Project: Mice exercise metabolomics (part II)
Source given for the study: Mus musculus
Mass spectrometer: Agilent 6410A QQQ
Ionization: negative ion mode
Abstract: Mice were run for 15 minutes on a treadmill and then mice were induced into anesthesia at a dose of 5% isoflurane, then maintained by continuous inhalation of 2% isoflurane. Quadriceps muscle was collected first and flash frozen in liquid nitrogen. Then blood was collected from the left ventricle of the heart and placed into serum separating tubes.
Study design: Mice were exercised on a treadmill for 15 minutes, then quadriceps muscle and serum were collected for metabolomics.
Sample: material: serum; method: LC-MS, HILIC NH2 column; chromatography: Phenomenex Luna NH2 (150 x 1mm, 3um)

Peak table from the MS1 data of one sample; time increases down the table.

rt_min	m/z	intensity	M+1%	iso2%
16.54	141.020	1.0e3	-	-
16.54	374.999	9.3e2	-	-
16.54	553.019	8.5e2	-	-
16.54	136.895	8.3e2	-	-
16.56	223.048	3.2e3	-	-
16.56	601.058	2.6e3	20	-
16.56	714.120	2.3e3	53	-
16.56	556.055	1.7e3	-	-
16.56	822.109	1.7e3	34	-
16.56	349.001	1.6e3	-	-
16.56	390.977	1.2e3	-	-
16.56	862.117	1.1e3	53	-
16.56	441.092	9.1e2	-	-
16.58	696.110	3.0e3	30	-
16.58	368.065	2.5e3	-	-
16.58	309.997	2.2e3	-	-
16.58	392.577	2.0e3	-	-
16.58	427.076	1.9e3	25	-
16.58	389.974	1.9e3	-	-
16.58	363.013	1.4e3	-	-
16.58	285.104	1.2e3	-	-
16.58	59.018	1.0e3	-	-
16.58	466.957	9.5e2	-	-
16.59	283.271	2.5e3	-	-
16.59	178.987	1.0e3	-	-
16.59	256.099	8.1e2	-	-
16.61	446.977	1.3e3	-	-
16.63	119.036	2.1e3	-	-
16.63	378.978	1.9e3	-	-
16.63	792.138	1.0e3	-	-
16.63	297.065	8.4e2	-	-
16.64	134.902	1.8e3	-	-
16.64	712.105	1.3e3	-	-
16.64	553.071	1.2e3	-	-
16.64	806.993	8.6e2	-	-
16.64	888.124	8.2e2	-	-
16.66	118.949	2.0e3	-	-
16.66	254.917	1.4e3	-	-
16.66	193.057	1.1e3	-	-
16.66	800.146	1.0e3	39	-
16.66	131.000	8.8e2	-	-
16.68	348.917	3.0e3	-	-
16.68	210.978	1.4e3	-	-
16.68	197.966	1.2e3	-	-
16.68	405.037	1.1e3	-	-
16.68	271.943	9.6e2	-	-
16.68	269.948	8.9e2	-	-
16.68	559.068	8.5e2	-	-
16.68	337.003	8.3e2	-	-
16.69	365.938	1.8e3	-	-
16.69	453.086	1.4e3	-	-
16.69	454.102	1.3e3	-	-
16.69	419.052	1.1e3	-	-
16.69	88.994	9.9e2	-	-
16.69	173.964	9.4e2	-	-
16.69	313.979	8.6e2	-	-
16.71	444.911	1.6e3	-	-
16.73	235.998	1.1e3	-	-
16.73	292.899	1.0e3	-	-
16.73	208.078	9.3e2	-	-
16.73	195.039	8.2e2	-	-
16.74	503.280	1.5e3	-	-
16.74	489.284	1.4e3	40	-
16.74	312.915	1.4e3	-	-
16.74	59.019	8.9e2	-	-
16.76	200.991	2.6e3	-	-
16.76	134.899	1.4e3	-	-
16.76	209.941	1.0e3	-	-
16.76	462.944	9.9e2	-	-
16.76	461.273	9.6e2	-	-
16.76	162.844	9.0e2	-	-
16.78	194.912	2.7e3	-	-
16.78	160.847	1.1e3	-	-
16.78	199.811	8.4e2	-	-
16.79	384.972	2.1e3	-	-
16.79	326.964	1.9e3	-	-
16.79	137.034	1.4e3	-	-
16.79	71.020	9.4e2	-	-
16.81	326.969	2.4e3	-	-
16.83	384.968	2.1e3	-	-
16.83	542.072	1.5e3	-	-
16.83	407.019	1.2e3	-	-
16.83	519.069	9.5e2	-	-
16.83	463.970	8.1e2	-	-
16.84	96.972	2.3e3	-	-
16.84	561.981	1.8e3	36	-
16.84	1131.210	1.3e3	54	-
16.84	313.971	1.3e3	-	-
16.84	730.118	1.1e3	-	-
16.84	439.054	1.1e3	-	-
16.84	392.945	1.0e3	-	-
16.84	192.994	9.4e2	-	-
16.84	488.060	8.4e2	-	-
16.86	444.027	3.0e3	-	-
16.86	753.087	2.6e3	37	16
16.86	136.941	1.4e3	-	-
16.86	419.992	1.3e3	-	-
16.86	707.141	1.3e3	-	-
16.86	540.113	1.2e3	-	-
16.86	731.079	1.1e3	-	-
16.86	480.082	1.1e3	-	-
16.86	598.013	1.1e3	-	-
16.86	657.966	1.0e3	-	-
16.86	701.108	9.7e2	-	-
16.86	392.950	9.7e2	-	-
16.86	208.075	9.7e2	-	-
16.88	360.075	2.6e3	-	-
16.88	283.266	2.4e3	-	-
16.88	1062.163	2.2e3	50	-
16.88	450.032	1.9e3	-	-
16.88	306.994	1.4e3	-	-
16.88	480.077	1.4e3	-	-
16.88	150.983	1.3e3	-	-
16.88	1055.200	1.0e3	-	-
16.88	419.036	9.8e2	-	-
16.88	445.987	9.6e2	-	-
16.89	520.034	1.2e3	-	-
16.89	528.013	1.2e3	-	-
16.89	117.021	9.8e2	-	-
16.89	773.059	8.6e2	-	-
16.89	384.012	8.4e2	-	-
16.91	405.018	1.9e3	-	-
16.91	212.967	8.1e2	-	-
16.94	121.032	3.0e3	-	-
16.94	71.017	8.9e2	-	-
16.98	195.035	8.6e2	-	-
16.99	257.928	8.4e2	-	-
17.01	501.263	8.2e2	-	-
17.03	209.937	2.0e3	-	-
17.03	261.058	1.3e3	-	-
17.03	958.967	1.1e3	-	-
17.03	635.358	1.1e3	61	-
17.03	501.268	1.0e3	-	-
17.03	155.949	9.1e2	-	-
17.04	234.927	2.7e3	-	-
17.04	310.905	1.5e3	-	-
17.04	176.048	1.5e3	-	-
17.04	285.103	1.4e3	-	-
17.04	396.868	9.8e2	-	-
17.04	141.020	9.7e2	-	-
17.04	177.039	9.6e2	-	-
17.06	364.890	2.1e3	22	-
17.06	112.940	1.5e3	-	-
17.06	335.905	9.2e2	-	-
17.06	339.034	8.7e2	-	-
17.06	477.271	8.1e2	-	-
17.08	136.939	1.8e3	-	-
17.08	193.056	9.8e2	-	-
17.09	196.907	9.7e2	-	-
17.09	488.284	8.1e2	-	-
17.11	194.909	3.0e3	-	-
17.11	272.887	1.5e3	-	-
17.11	115.079	1.5e3	-	-
17.11	806.125	9.9e2	-	-
17.13	199.172	9.0e2	-	-
17.13	195.908	8.5e2	-	-
17.13	176.897	8.1e2	-	-
17.14	252.928	2.0e3	-	-
17.14	444.035	1.2e3	-	-
17.14	326.969	1.1e3	-	-
17.14	294.890	9.5e2	-	-
17.14	390.871	8.7e2	-	-
17.14	337.898	8.4e2	-	-
17.14	78.963	8.1e2	-	-
17.18	338.893	8.9e2	-	-
17.18	291.038	8.5e2	-	-
17.18	307.002	8.3e2	-	-
17.19	157.126	2.0e3	-	-
17.19	199.807	1.9e3	-	-
17.19	291.033	1.0e3	-	-
17.19	177.043	9.4e2	-	-
17.21	248.979	2.7e3	-	-
17.21	261.062	1.4e3	-	-
17.23	197.813	3.1e3	-	-
17.23	257.823	2.0e3	-	-
17.24	162.842	2.0e3	-	-
17.24	59.017	1.2e3	-	-
17.24	396.868	1.1e3	-	-
17.26	515.281	8.1e2	-	-
17.26	116.966	8.1e2	-	-
17.28	323.046	2.7e3	15	-
17.28	219.849	1.9e3	-	-
17.28	196.911	1.2e3	-	-
17.28	256.239	1.1e3	-	-
17.29	255.826	2.4e3	-	-
17.31	449.291	8.5e2	-	-
17.31	156.946	8.4e2	-	-
17.32	366.898	1.6e3	-	-
17.32	444.242	9.2e2	-	-
17.32	477.273	8.5e2	-	-
17.34	339.041	9.6e2	-	-
17.36	257.822	2.3e3	-	-
17.36	208.074	9.4e2	-	-
17.36	257.928	9.2e2	-	-
17.36	327.020	8.5e2	-	-
17.38	461.273	1.3e3	-	-
17.38	211.935	9.2e2	-	-
17.38	505.286	8.1e2	-	-
17.38	227.206	8.0e2	-	-
17.39	312.907	2.8e3	-	-
17.41	487.286	2.7e3	-	-
17.41	274.053	8.3e2	-	-
17.41	274.884	8.0e2	-	-
17.43	270.940	1.0e3	-	-
17.43	199.177	8.8e2	-	-
17.44	433.298	1.7e3	-	-
17.44	173.961	1.6e3	-	-
17.46	199.805	1.7e3	-	-
17.46	297.826	1.6e3	-	-
17.46	115.077	1.3e3	-	-
17.46	256.237	1.0e3	-	-
17.46	338.898	8.4e2	-	-
17.47	199.809	1.6e3	-	-
17.47	330.922	1.5e3	-	-
17.47	289.912	1.4e3	-	-
17.47	176.050	1.3e3	-	-
17.47	347.065	1.2e3	-	-
17.49	248.976	2.3e3	-	-
17.49	136.939	2.0e3	-	-
17.49	477.272	8.7e2	-	-
17.51	248.972	2.9e3	-	-
17.51	162.840	2.0e3	-	-
17.51	489.279	1.6e3	-	-
17.51	171.140	1.2e3	-	-
17.51	290.909	8.4e2	-	-
17.51	212.932	8.1e2	-	-
17.52	336.901	2.9e3	30	-
17.52	214.918	1.7e3	-	-
17.52	325.022	1.6e3	-	-
17.52	339.036	1.2e3	-	-
17.52	311.912	1.1e3	-	-
17.54	249.040	2.6e3	-	-
17.54	310.906	2.2e3	-	-
17.54	160.844	2.1e3	-	-
17.54	268.904	1.2e3	-	-
17.54	365.897	8.1e2	-	-
17.56	366.891	1.7e3	-	-
17.56	299.823	1.1e3	-	-
17.56	221.843	9.6e2	-	-
17.56	211.932	9.5e2	-	-
17.56	1033.987	9.4e2	-	-
17.57	119.035	3.1e3	-	-
17.57	312.912	2.5e3	-	-
17.57	270.935	8.4e2	-	-
17.61	449.298	9.6e2	-	-
17.62	195.914	1.9e3	-	-
17.62	143.114	1.2e3	-	-
17.67	136.900	1.6e3	-	-
17.69	596.992	8.6e2	-	-
17.71	769.075	8.3e2	-	-
17.72	785.076	1.6e3	-	-
17.72	763.067	1.4e3	-	-
17.72	673.960	1.2e3	-	-
17.72	805.051	1.1e3	-	-
17.72	592.074	9.4e2	-	-
17.72	460.026	8.8e2	-	-
17.72	273.887	8.5e2	-	-
17.74	400.010	1.7e3	-	-
17.74	577.982	8.5e2	-	-
17.76	314.971	1.2e3	-	-
17.81	156.949	8.9e2	-	-
17.84	285.107	1.2e3	-	-
17.86	249.042	2.2e3	-	-
17.86	115.082	8.5e2	-	-
17.87	162.841	1.9e3	-	-
17.87	176.048	1.5e3	-	-
17.87	259.024	1.3e3	-	-
17.87	335.908	1.0e3	-	-
17.89	173.961	1.8e3	-	-
17.89	444.242	9.8e2	-	-
17.89	193.056	9.1e2	-	-
17.89	477.266	8.9e2	-	-
17.89	501.267	8.9e2	-	-
17.91	292.894	2.6e3	-	-
17.91	199.810	2.1e3	-	-
17.91	330.921	1.7e3	-	-
17.91	171.143	1.4e3	-	-
17.91	256.240	1.1e3	-	-
17.92	289.034	1.0e3	-	-
17.94	257.823	2.2e3	-	-
17.96	162.843	2.2e3	-	-
17.96	208.076	9.2e2	-	-
17.97	160.847	2.3e3	-	-
17.97	283.270	2.3e3	-	-
17.97	261.062	1.7e3	-	-
17.97	211.937	1.1e3	-	-
17.97	259.030	9.9e2	-	-
17.99	310.906	2.4e3	-	-
17.99	297.827	1.8e3	-	-
17.99	289.913	1.3e3	-	-
17.99	143.112	1.2e3	-	-
17.99	268.904	1.2e3	-	-
17.99	327.020	8.4e2	-	-
18.01	285.104	1.3e3	-	-
18.01	313.913	8.6e2	-	-
18.02	292.897	3.0e3	-	-
18.04	174.957	1.9e3	-	-
18.06	195.815	2.5e3	-	-
18.06	268.908	1.2e3	-	-
18.06	488.285	9.3e2	-	-
18.06	208.074	9.2e2	-	-
18.06	477.270	9.0e2	-	-
18.07	136.941	2.5e3	-	-
18.07	325.025	1.9e3	31	-
18.07	365.894	9.2e2	-	-
18.07	294.895	8.6e2	-	-
18.07	212.939	8.6e2	-	-
18.11	366.891	2.2e3	-	-
18.12	249.044	2.3e3	-	-
18.12	311.914	1.1e3	-	-
18.12	339.038	9.8e2	-	-
18.12	274.886	8.9e2	-	-
18.12	195.041	8.7e2	-	-
18.12	352.861	8.3e2	-	-
18.12	463.271	8.2e2	-	-
18.14	312.911	2.8e3	-	-
18.14	290.912	1.0e3	-	-
18.14	289.035	8.0e2	-	-
18.16	209.938	2.6e3	-	-
18.16	503.279	2.2e3	-	-
18.16	173.963	1.7e3	-	-
18.16	196.907	1.5e3	-	-
18.16	299.826	1.3e3	-	-
18.16	193.061	1.0e3	-	-
18.16	332.921	9.6e2	-	-
18.16	274.055	9.4e2	-	-
18.16	59.017	8.8e2	-	-
18.17	209.942	2.0e3	-	-
18.17	635.361	1.2e3	43	-
18.17	806.990	9.3e2	-	-
18.17	248.052	8.5e2	-	-
18.19	487.287	2.9e3	31	-
18.19	196.911	1.4e3	-	-
18.19	337.905	1.0e3	-	-
18.19	177.043	8.8e2	-	-
18.19	164.841	8.5e2	-	-
18.19	259.927	8.4e2	-	-
18.21	160.844	2.0e3	-	-
18.21	248.049	8.5e2	-	-
18.21	136.895	8.5e2	-	-
18.22	257.826	2.5e3	-	-
18.22	325.022	2.2e3	-	-
18.22	214.922	1.9e3	-	-
18.22	330.926	1.7e3	-	-
18.22	461.275	1.2e3	-	-
18.22	171.146	1.0e3	-	-
18.22	250.986	1.0e3	-	-
18.22	276.934	8.7e2	-	-
18.22	260.928	8.3e2	-	-
18.24	297.825	1.6e3	-	-
18.24	327.019	1.0e3	-	-
18.24	505.278	8.6e2	-	-
18.26	330.921	1.9e3	-	-
18.26	314.911	1.4e3	-	-
18.26	501.265	8.9e2	-	-
18.27	396.870	1.4e3	-	-
18.27	115.084	1.3e3	-	-
18.27	261.067	1.3e3	-	-
18.27	339.039	1.3e3	-	-
18.27	338.899	8.9e2	-	-
18.27	440.881	8.7e2	-	-
18.27	442.875	8.0e2	-	-
18.29	214.917	1.8e3	-	-
18.29	219.850	1.7e3	-	-
18.29	176.050	1.6e3	-	-
18.29	231.055	1.2e3	-	-
18.29	141.020	8.4e2	-	-
18.29	365.893	8.2e2	-	-
18.31	249.037	2.8e3	-	-
18.31	221.846	1.4e3	-	-
18.31	311.911	1.3e3	-	-
18.31	285.103	1.2e3	-	-
18.31	332.918	9.6e2	-	-
18.31	115.008	9.4e2	-	-
18.31	370.871	8.6e2	-	-
18.32	249.041	2.9e3	-	-
18.32	366.896	1.8e3	-	-
18.32	257.932	1.2e3	-	-
18.32	461.279	1.1e3	-	-
18.32	477.268	9.9e2	-	-
18.32	199.175	9.3e2	-	-
18.32	259.030	9.0e2	-	-
18.34	255.829	2.6e3	-	-
18.34	195.818	2.2e3	-	-
18.36	157.127	2.2e3	-	-
18.36	162.844	1.9e3	-	-
18.37	384.972	8.1e2	-	-
18.41	508.951	2.6e3	26	22
18.41	455.975	1.6e3	-	-
18.41	534.946	1.5e3	-	-
18.41	586.929	9.6e2	-	-
18.41	490.941	9.4e2	-	-
18.42	433.058	1.3e3	-	-
18.42	638.074	1.1e3	-	-
18.42	379.999	9.3e2	-	-
18.44	342.971	1.7e3	-	-
18.44	376.943	1.6e3	-	-
18.44	454.922	1.2e3	-	-
18.44	412.965	1.2e3	-	-
18.44	138.983	8.8e2	-	-
